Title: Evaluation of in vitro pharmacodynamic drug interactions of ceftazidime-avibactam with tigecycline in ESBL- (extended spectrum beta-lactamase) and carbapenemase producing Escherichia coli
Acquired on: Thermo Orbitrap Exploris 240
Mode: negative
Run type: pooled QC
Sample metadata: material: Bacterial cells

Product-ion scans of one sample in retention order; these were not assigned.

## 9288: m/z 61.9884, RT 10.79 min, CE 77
tall, 50-100%: 61.9885. short, 0-10%: 45.9935.

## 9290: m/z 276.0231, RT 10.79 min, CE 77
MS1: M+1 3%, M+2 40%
tall, 50-100%: 168.9931; 171.0091. medium, 10-50%: 111.9496; 130.9445; 185.0247; 187.0041; 196.9998; 227.0003; 229.0134; 231.0304.

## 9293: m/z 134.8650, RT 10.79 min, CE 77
tall, 50-100%: 134.8659. medium, 10-50%: 99.9259. short, 0-10%: 46.0144; 122.9162.

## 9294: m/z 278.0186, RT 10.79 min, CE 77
tall, 50-100%: 170.9899; 173.0051; 231.0095. medium, 10-50%: 51.9014; 124.9691; 204.0509.

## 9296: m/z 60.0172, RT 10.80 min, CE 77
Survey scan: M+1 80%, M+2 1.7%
tall, 50-100%: 60.0173.

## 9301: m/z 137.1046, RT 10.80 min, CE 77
tall, 50-100%: 137.1048. medium, 10-50%: 99.9260. short, 0-10%: 54.9132.

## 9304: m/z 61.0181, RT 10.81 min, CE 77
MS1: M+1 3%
tall, 50-100%: 61.0181.

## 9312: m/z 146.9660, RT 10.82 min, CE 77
tall, 50-100%: 61.9885. short, 0-10%: 45.9936.

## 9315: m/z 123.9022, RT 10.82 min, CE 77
tall, 50-100%: 123.9024. medium, 10-50%: 44.4110. short, 0-10%: 40.4849; 46.7991; 52.5225; 58.7778; 69.6409; 77.3500; 94.0301; 121.3936.

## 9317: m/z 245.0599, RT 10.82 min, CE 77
tall, 50-100%: 160.0832. medium, 10-50%: 61.9884; 120.8314; 233.8819.

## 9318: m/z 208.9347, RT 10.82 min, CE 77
tall, 50-100%: 57.0225; 60.3006; 61.7197; 62.0071; 102.7439; 188.2765.

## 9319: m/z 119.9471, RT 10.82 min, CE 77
tall, 50-100%: 61.9884. medium, 10-50%: 51.2638; 97.2615. short, 0-10%: 59.2419; 68.0408; 77.4167.

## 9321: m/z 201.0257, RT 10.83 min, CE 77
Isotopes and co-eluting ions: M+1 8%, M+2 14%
tall, 50-100%: 59.0139. short, 0-10%: 53.9529; 129.1458; 157.0359; 201.0257.

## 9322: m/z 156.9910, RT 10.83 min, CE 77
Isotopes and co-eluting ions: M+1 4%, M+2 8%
tall, 50-100%: 59.0139. short, 0-10%: 45.7457; 58.7432; 73.6525; 79.2717; 83.0263; 86.4677; 113.8451; 124.4774.

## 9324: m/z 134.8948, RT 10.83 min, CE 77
tall, 50-100%: 134.8948. medium, 10-50%: 99.9259. short, 0-10%: 57.9701.

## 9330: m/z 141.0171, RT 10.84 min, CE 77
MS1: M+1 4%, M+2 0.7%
tall, 50-100%: 59.0139.

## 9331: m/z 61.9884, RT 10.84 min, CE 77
tall, 50-100%: 61.9885. short, 0-10%: 45.9935.

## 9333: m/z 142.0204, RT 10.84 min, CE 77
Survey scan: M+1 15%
tall, 50-100%: 59.0139; 60.0172. short, 0-10%: 67.5017; 83.6186; 98.3722.

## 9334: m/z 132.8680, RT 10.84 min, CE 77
tall, 50-100%: 132.8680. short, 0-10%: 80.9262; 115.0046.

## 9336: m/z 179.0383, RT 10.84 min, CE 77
tall, 50-100%: 102.8212; 103.6369; 156.8116; 169.9921.

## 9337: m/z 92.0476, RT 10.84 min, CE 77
tall, 50-100%: 92.0473. medium, 10-50%: 64.0072; 65.0146.

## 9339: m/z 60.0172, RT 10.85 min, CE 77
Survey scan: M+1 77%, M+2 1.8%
tall, 50-100%: 60.0173.

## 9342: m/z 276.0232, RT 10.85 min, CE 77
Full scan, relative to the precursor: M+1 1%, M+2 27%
tall, 50-100%: 168.9938; 171.0093; 185.0248. medium, 10-50%: 111.9483; 112.9567; 197.0002; 227.0010; 229.0140.

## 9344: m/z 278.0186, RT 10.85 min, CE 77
tall, 50-100%: 170.5152; 170.9888. medium, 10-50%: 67.8027; 76.3180; 87.2189; 94.1287; 153.6850.

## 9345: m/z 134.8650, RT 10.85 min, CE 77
tall, 50-100%: 134.8657. medium, 10-50%: 99.9257. short, 0-10%: 76.9959.

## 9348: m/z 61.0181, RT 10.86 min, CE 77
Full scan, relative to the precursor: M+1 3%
tall, 50-100%: 61.0181.

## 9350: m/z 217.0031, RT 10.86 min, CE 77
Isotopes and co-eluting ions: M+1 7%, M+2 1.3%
tall, 50-100%: 59.0139. medium, 10-50%: 174.9923; 217.0029. short, 0-10%: 68.2408.

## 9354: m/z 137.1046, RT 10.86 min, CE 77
tall, 50-100%: 137.1048. medium, 10-50%: 94.9805; 99.9261. short, 0-10%: 63.0548.

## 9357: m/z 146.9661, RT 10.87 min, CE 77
tall, 50-100%: 61.9885. short, 0-10%: 45.9935.

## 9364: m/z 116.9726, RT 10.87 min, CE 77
tall, 50-100%: 99.9259. medium, 10-50%: 73.0296. short, 0-10%: 40.8732; 43.6667; 48.8152; 60.7945; 70.4708.

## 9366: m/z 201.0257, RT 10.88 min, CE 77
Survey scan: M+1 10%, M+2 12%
tall, 50-100%: 59.0139. short, 0-10%: 65.9254; 157.0360; 201.0253.

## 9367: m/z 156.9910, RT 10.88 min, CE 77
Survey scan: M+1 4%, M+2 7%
tall, 50-100%: 59.0139. short, 0-10%: 105.8509.

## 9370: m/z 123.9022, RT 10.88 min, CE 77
tall, 50-100%: 123.9024. short, 0-10%: 84.1049; 103.9598; 106.1182.

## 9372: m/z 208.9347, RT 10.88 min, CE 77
tall, 50-100%: 82.0727; 82.6974; 83.3275; 165.1160.

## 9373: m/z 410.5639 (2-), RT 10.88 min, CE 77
tall, 50-100%: 134.0474; 441.7376.

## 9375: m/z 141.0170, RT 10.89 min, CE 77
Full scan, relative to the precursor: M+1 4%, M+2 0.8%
tall, 50-100%: 59.0139.

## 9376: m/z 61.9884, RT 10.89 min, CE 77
tall, 50-100%: 61.9885. short, 0-10%: 45.9935.

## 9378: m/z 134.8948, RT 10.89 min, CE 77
tall, 50-100%: 134.8948. medium, 10-50%: 99.9260. short, 0-10%: 63.8921; 72.9802.

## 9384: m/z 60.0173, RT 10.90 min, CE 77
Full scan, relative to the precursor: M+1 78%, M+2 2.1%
tall, 50-100%: 60.0173.

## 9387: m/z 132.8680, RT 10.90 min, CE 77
tall, 50-100%: 132.8680. short, 0-10%: 50.1401; 52.7026; 56.2064; 80.9202.

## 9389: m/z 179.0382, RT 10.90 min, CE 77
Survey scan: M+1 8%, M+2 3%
tall, 50-100%: 41.3564; 135.4406; 159.9195.

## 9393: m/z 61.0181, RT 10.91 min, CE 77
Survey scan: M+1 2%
tall, 50-100%: 61.0181.

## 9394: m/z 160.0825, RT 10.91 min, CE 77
tall, 50-100%: 98.0627; 160.0825. medium, 10-50%: 74.0161; 103.9984; 115.0897; 143.0558. short, 0-10%: 41.9407; 74.9601; 85.0590; 120.9313.

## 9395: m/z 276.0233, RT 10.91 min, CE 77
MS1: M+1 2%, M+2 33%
tall, 50-100%: 168.9931; 171.0089. medium, 10-50%: 83.0388; 140.9787; 185.0246; 196.9987; 226.9981; 229.0142; 259.1405.

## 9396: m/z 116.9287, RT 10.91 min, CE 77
tall, 50-100%: 116.9288. medium, 10-50%: 99.9260. short, 0-10%: 73.0297; 103.9870.

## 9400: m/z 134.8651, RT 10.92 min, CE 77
tall, 50-100%: 134.8658. medium, 10-50%: 99.9259. short, 0-10%: 81.5255; 81.7587; 95.3374.

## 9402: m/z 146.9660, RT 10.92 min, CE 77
tall, 50-100%: 61.9884. short, 0-10%: 45.9935.

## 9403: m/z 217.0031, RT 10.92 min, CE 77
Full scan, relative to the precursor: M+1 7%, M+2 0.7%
tall, 50-100%: 59.0139. medium, 10-50%: 174.9925. short, 0-10%: 146.0690; 217.0029.

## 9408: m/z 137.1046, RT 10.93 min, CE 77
tall, 50-100%: 137.1045. medium, 10-50%: 99.9257. short, 0-10%: 101.9576; 125.9575.

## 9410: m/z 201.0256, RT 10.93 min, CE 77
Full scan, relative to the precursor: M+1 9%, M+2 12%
tall, 50-100%: 59.0139. short, 0-10%: 48.1429; 68.2595; 77.5764; 157.0360; 201.0266.

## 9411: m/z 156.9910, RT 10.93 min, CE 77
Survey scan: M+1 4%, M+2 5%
tall, 50-100%: 59.0139. short, 0-10%: 42.0302; 87.0875; 125.9386.

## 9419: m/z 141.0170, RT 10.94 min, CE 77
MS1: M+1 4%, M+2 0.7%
tall, 50-100%: 59.0139.

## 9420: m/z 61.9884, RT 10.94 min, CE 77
tall, 50-100%: 61.9884. short, 0-10%: 45.9935.

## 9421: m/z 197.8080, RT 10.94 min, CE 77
tall, 50-100%: 49.7100; 56.5393; 130.2983; 179.9807; 188.3809.

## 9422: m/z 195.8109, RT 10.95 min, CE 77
tall, 50-100%: 177.8956. medium, 10-50%: 53.3193; 59.2128; 112.3680; 147.7718; 165.4193.

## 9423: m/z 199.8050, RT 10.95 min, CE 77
tall, 50-100%: 53.1873; 73.5826; 73.9994; 82.9315; 83.4085; 87.8196; 112.3656; 115.1619.

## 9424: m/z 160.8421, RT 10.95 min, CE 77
tall, 50-100%: 50.1389; 78.4798.

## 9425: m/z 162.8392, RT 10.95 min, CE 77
tall, 50-100%: 56.1912; 61.9887; 67.3874.

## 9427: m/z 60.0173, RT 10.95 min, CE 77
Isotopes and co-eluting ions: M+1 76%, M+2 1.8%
tall, 50-100%: 60.0173.

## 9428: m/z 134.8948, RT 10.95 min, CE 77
tall, 50-100%: 134.8948. medium, 10-50%: 99.9257. short, 0-10%: 96.8909; 115.9419.

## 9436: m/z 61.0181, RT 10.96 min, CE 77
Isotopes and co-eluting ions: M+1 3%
tall, 50-100%: 61.0181.

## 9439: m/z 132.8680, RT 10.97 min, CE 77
tall, 50-100%: 132.8681. short, 0-10%: 65.6834; 65.8238; 76.7152; 90.1571.

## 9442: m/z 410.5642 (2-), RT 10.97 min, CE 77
tall, 50-100%: 102.6551; 124.2277; 137.9316; 143.7285; 324.4186; 532.5610.

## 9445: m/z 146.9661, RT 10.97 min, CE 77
tall, 50-100%: 61.9884. short, 0-10%: 45.9936.

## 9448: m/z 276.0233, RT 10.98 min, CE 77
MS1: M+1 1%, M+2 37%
tall, 50-100%: 168.9937; 171.0092; 185.0246. medium, 10-50%: 98.0627; 125.1673; 185.8377; 187.0041; 197.0001; 226.9980; 229.0152.

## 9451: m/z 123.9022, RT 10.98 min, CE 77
tall, 50-100%: 123.9022. short, 0-10%: 41.2695; 64.6159; 68.7398; 107.5485.

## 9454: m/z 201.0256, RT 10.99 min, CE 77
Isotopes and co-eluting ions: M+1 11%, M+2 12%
tall, 50-100%: 59.0139. short, 0-10%: 127.8591; 157.0357; 201.0264.

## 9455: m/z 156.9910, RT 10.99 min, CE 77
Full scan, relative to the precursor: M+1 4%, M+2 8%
tall, 50-100%: 59.0139. short, 0-10%: 44.5948; 65.5422; 72.2510; 78.5875; 92.3736.

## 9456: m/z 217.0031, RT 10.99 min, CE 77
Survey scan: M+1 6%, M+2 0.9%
tall, 50-100%: 59.0139. medium, 10-50%: 174.9927. short, 0-10%: 50.9392; 69.0178; 217.0026.

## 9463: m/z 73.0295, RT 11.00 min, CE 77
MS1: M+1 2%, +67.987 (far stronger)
tall, 50-100%: 73.0296. short, 0-10%: 67.2452.

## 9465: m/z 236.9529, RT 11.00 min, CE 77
tall, 50-100%: 116.9285. medium, 10-50%: 99.9261. short, 0-10%: 65.9379; 81.0729; 87.0087; 89.0746.

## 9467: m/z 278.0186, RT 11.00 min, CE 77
tall, 50-100%: 60.4866; 169.3192; 171.4087.

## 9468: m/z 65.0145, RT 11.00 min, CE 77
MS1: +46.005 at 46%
tall, 50-100%: 65.0146. short, 0-10%: 44.2195.

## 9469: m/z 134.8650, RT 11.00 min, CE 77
tall, 50-100%: 134.8658. medium, 10-50%: 99.9259. short, 0-10%: 57.9133.

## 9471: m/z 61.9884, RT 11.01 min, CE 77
tall, 50-100%: 61.9884. short, 0-10%: 45.9935.

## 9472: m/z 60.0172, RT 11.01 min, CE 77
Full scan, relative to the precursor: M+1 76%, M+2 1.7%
tall, 50-100%: 60.0173.

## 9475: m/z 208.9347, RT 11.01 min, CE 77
tall, 50-100%: 49.2215; 70.5813; 76.3161; 90.4466; 180.3117.

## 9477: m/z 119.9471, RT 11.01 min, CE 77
tall, 50-100%: 61.9885. medium, 10-50%: 80.1410. short, 0-10%: 41.7225; 53.8754; 112.7630.

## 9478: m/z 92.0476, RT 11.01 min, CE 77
tall, 50-100%: 92.0478. medium, 10-50%: 52.3350; 63.4348; 65.0146; 79.8015.

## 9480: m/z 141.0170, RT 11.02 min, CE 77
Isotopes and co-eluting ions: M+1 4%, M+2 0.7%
tall, 50-100%: 59.0139.

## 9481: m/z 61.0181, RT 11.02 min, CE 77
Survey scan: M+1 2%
tall, 50-100%: 61.0181.

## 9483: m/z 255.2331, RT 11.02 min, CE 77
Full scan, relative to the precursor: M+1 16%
tall, 50-100%: 255.2329. short, 0-10%: 107.2837.

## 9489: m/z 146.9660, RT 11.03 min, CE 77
tall, 50-100%: 61.9884. short, 0-10%: 45.9936.

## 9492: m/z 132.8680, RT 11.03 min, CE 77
tall, 50-100%: 132.8680. short, 0-10%: 105.0845; 115.0033.

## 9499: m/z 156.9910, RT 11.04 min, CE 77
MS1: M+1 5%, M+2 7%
tall, 50-100%: 59.0139. short, 0-10%: 41.4677; 79.6895; 84.8310.

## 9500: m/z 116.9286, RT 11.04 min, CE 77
tall, 50-100%: 116.9287. medium, 10-50%: 99.9258. short, 0-10%: 59.0140; 73.0297.

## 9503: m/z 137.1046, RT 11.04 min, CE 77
tall, 50-100%: 137.1047. medium, 10-50%: 44.0672; 78.9778; 93.0345; 99.9261; 114.0922. short, 0-10%: 46.9818.

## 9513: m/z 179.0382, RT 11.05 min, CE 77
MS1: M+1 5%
tall, 50-100%: 51.3017; 52.5195; 56.5983; 81.8962; 93.5936; 93.7863; 97.5719.

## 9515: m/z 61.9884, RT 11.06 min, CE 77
tall, 50-100%: 61.9884. short, 0-10%: 45.9935.

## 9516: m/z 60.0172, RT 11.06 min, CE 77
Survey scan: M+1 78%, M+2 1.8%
tall, 50-100%: 60.0173.

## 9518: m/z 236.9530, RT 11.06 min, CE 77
tall, 50-100%: 116.9287. medium, 10-50%: 99.9261. short, 0-10%: 87.0092; 100.9337.
